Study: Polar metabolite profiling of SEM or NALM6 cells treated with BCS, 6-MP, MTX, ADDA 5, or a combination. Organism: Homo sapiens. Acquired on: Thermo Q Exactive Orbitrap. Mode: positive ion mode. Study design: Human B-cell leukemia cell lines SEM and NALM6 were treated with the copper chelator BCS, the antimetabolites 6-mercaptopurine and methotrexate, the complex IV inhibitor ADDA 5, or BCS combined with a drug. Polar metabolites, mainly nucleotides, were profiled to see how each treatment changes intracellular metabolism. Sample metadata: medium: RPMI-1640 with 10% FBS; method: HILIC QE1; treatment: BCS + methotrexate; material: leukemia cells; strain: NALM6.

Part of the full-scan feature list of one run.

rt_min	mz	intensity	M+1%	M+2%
7.33	237.163	1.0e5	-	-
7.33	139.086	9.5e4	-	-
7.33	229.199	9.1e4	-	-
7.33	315.118	6.2e4	-	-
7.36	194.066	7.5e5	-	-
7.36	208.081	4.4e5	-	-
7.36	226.180	4.2e5	-	-
7.36	366.132	3.5e5	-	-
7.36	385.135	1.3e5	-	-
7.36	352.087	9.9e4	-	-
7.36	282.132	9.3e4	-	-
7.36	112.076	8.1e4	-	-
7.36	324.092	7.7e4	-	-
7.36	375.198	7.5e4	-	-
7.36	357.140	6.6e4	-	-
7.39	232.042	2.4e5	-	-
7.39	343.161	1.6e5	-	-
7.39	228.097	1.0e5	-	-
7.39	314.085	9.3e4	-	-
7.39	243.061	9.2e4	-	-
7.39	339.102	8.6e4	-	-
7.39	312.126	8.0e4	-	-
7.42	201.087	9.1e5	11	-
7.42	352.123	1.3e5	-	-
7.42	196.006	1.1e5	-	-
7.42	124.071	1.0e5	-	-
7.42	334.075	9.3e4	-	-
7.44	310.113	7.9e5	16	-
7.44	206.102	6.3e5	-	-
7.44	332.095	6.3e5	-	-
7.44	220.081	4.4e5	-	-
7.44	150.076	4.1e5	-	-
7.44	188.055	3.9e5	-	-
7.44	344.108	3.2e5	-	-
7.44	117.066	1.5e5	-	-
7.44	340.077	1.4e5	-	-
7.44	180.086	1.4e5	-	-
7.44	206.066	1.3e5	-	-
7.44	188.091	1.1e5	-	-
7.44	290.240	1.1e5	-	-
7.44	73.076	8.9e4	-	-
7.44	178.122	8.1e4	-	-
7.47	74.060	7.3e5	-	-
7.47	274.092	6.8e5	14	-
7.47	147.028	4.7e5	-	-
7.47	152.016	1.4e5	-	-
7.47	284.106	1.2e5	-	-
7.47	680.479	9.9e4	-	-
7.47	432.125	8.9e4	-	-
7.50	86.060	9.0e5	-	-
7.50	411.120	6.1e5	-	-
7.50	338.098	3.7e5	-	-
7.50	456.071	2.3e5	-	-
7.50	239.139	1.6e5	-	-
7.50	124.039	1.5e5	-	-
7.50	86.096	1.3e5	-	-
7.50	291.068	9.2e4	-	-
7.50	294.101	9.2e4	-	-
7.50	303.118	9.1e4	-	-
7.50	378.150	8.4e4	-	-
7.50	228.050	8.1e4	-	-
7.52	203.102	5.9e5	-	-
7.52	197.055	4.6e5	-	-
7.52	408.113	2.7e5	-	-
7.52	170.044	1.7e5	-	-
7.52	364.134	1.4e5	-	-
7.52	296.066	1.2e5	-	-
7.52	179.044	1.1e5	-	-
7.55	258.091	9.1e5	-	-
7.55	402.115	9.0e5	17	-
7.55	114.055	8.7e5	-	-
7.55	132.070	5.7e5	-	-
7.55	121.069	4.4e5	-	-
7.55	258.132	4.2e5	-	-
7.55	134.069	3.0e5	-	-
7.55	132.061	2.9e5	-	-
7.55	204.050	1.8e5	-	-
7.55	258.003	1.5e5	-	-
7.55	225.071	1.4e5	-	-
7.55	362.083	1.3e5	-	-
7.55	71.073	9.4e4	-	-
7.55	237.108	9.3e4	-	-
7.60	258.121	9.3e5	-	-
7.63	259.107	7.1e5	-	-
7.63	179.040	5.7e5	-	-
7.63	107.065	3.7e5	-	-
7.63	124.123	3.5e5	-	-
7.63	258.220	3.3e5	-	-
7.63	115.050	2.5e5	-	-
7.63	258.079	2.5e5	-	-
7.63	133.062	1.4e5	-	-
7.63	395.046	1.3e5	-	-
7.63	416.996	1.1e5	-	-
7.63	256.192	9.7e4	-	-
7.63	139.119	9.2e4	-	-
7.66	258.128	5.6e5	-	-
7.66	395.015	1.4e5	-	-
7.66	261.060	1.4e5	-	-
7.66	189.050	8.9e4	-	-
7.68	446.053	9.2e5	-	-
